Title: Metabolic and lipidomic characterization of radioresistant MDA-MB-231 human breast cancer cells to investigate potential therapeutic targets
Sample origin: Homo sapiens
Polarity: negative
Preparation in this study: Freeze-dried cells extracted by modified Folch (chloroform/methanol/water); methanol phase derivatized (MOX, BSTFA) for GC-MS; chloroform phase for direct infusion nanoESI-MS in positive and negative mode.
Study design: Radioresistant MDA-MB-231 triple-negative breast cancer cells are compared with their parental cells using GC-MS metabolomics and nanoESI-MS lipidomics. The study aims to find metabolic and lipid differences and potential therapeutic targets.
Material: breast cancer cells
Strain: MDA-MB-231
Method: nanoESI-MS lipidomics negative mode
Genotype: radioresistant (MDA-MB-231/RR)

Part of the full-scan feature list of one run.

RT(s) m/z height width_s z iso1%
2 885.6 1.4e4 3 - -
2 562.1 8.5e3 7 - -
2 786.9 9.2e3 3 - -
2 807.5 9.4e3 6 - -
2 586.3 8.3e3 1 - -
2 788.2 1.3e4 8 - -
3 562.5 1.1e4 1 - -
3 565.6 8.2e3 2 - -
3 789.4 7.3e3 4 - -
3 564.6 1.1e4 3 - -
3 584.3 1.2e4 9 - -
3 563.9 1.0e4 1 - -
3 785.1 9.0e3 3 - -
4 562.5 1.3e4 3 - -
4 787.9 1.0e4 5 - -
4 535.4 8.6e3 2 - -
4 885.6 1.1e4 3 - -
4 558.9 7.4e3 7 - -
4 787.8 7.8e3 3 - -
4 582.7 8.1e3 12 - -
4 562.0 7.6e3 7 - -
4 566.1 7.6e3 3 - -
4 886.6 7.3e3 1 - -
5 788.5 1.3e4 6 - -
5 807.6 9.1e3 1 - -
6 761.3 7.2e3 8 - -
6 565.9 7.0e3 3 - -
6 537.3 1.2e4 3 - -
6 608.2 7.7e3 8 - -
6 886.6 7.4e3 4 - -
6 610.1 7.3e3 6 - -
6 747.6 8.2e3 5 - -
6 759.8 7.8e3 3 - -
6 587.0 1.0e4 7 - -
6 594.6 8.0e3 1 - -
6 789.4 7.7e3 9 1 68
6 610.9 7.7e3 8 - -
7 785.7 1.4e4 3 - -
7 536.5 8.1e3 6 - -
7 885.6 1.5e4 2 - -
7 537.0 1.5e4 9 1 30
7 807.2 9.2e3 6 - -
7 566.3 8.2e3 5 - -
7 585.8 8.0e3 3 - -
7 885.6 1.2e4 4 - -
7 789.7 7.1e3 4 - -
7 785.3 8.8e3 5 - -
8 609.1 7.8e3 6 - -
8 564.1 1.3e4 10 - -
8 593.6 7.3e3 2 - -
8 807.2 8.0e3 12 - -
8 563.3 1.8e4 1 - -
8 578.1 7.2e3 8 - -
8 788.6 1.4e4 4 - -
8 565.3 1.0e4 1 - -
9 563.8 9.5e3 2 - -
9 562.2 9.7e3 7 - -
9 534.7 7.7e3 1 - -
9 566.2 7.6e3 3 - -
9 561.2 7.3e3 1 - -
9 788.1 1.3e4 5 - -
9 787.0 1.1e4 13 - -
9 747.6 8.5e3 5 - -
9 559.0 7.7e3 7 - -
10 564.9 1.2e4 8 - -
10 536.0 7.2e3 14 - -
10 563.0 2.0e4 8 - -
10 584.9 1.7e4 7 1 56
10 558.9 7.3e3 14 - -
11 785.8 1.3e4 1 - -
11 594.2 1.1e4 7 1 57
11 788.2 1.4e4 7 - -
11 564.5 1.1e4 5 - -
11 759.9 7.0e3 1 - -
11 584.1 9.0e3 3 - -
11 582.6 7.4e3 14 - -
11 558.9 7.9e3 4 - -
11 885.6 1.1e4 3 1 65
11 565.8 8.1e3 7 - -
12 535.1 9.6e3 8 - -
12 536.5 8.3e3 5 - -
12 594.4 1.0e4 2 - -
12 585.9 1.0e4 10 - -
12 608.6 8.8e3 10 - -
12 759.8 8.1e3 6 - -
12 584.9 1.6e4 7 - -
12 885.6 1.1e4 4 - -
12 760.4 9.2e3 6 - -
12 747.6 8.2e3 4 - -
12 562.4 1.2e4 3 - -
12 566.1 8.9e3 9 - -
12 537.2 1.3e4 3 - -
13 616.1 7.9e3 8 - -
13 563.7 7.3e3 1 - -
13 786.4 1.7e4 9 - -
13 586.2 8.1e3 5 - -
13 607.0 7.0e3 15 - -
13 807.8 8.2e3 2 - -
13 760.1 8.2e3 17 - -
13 787.5 8.5e3 2 - -
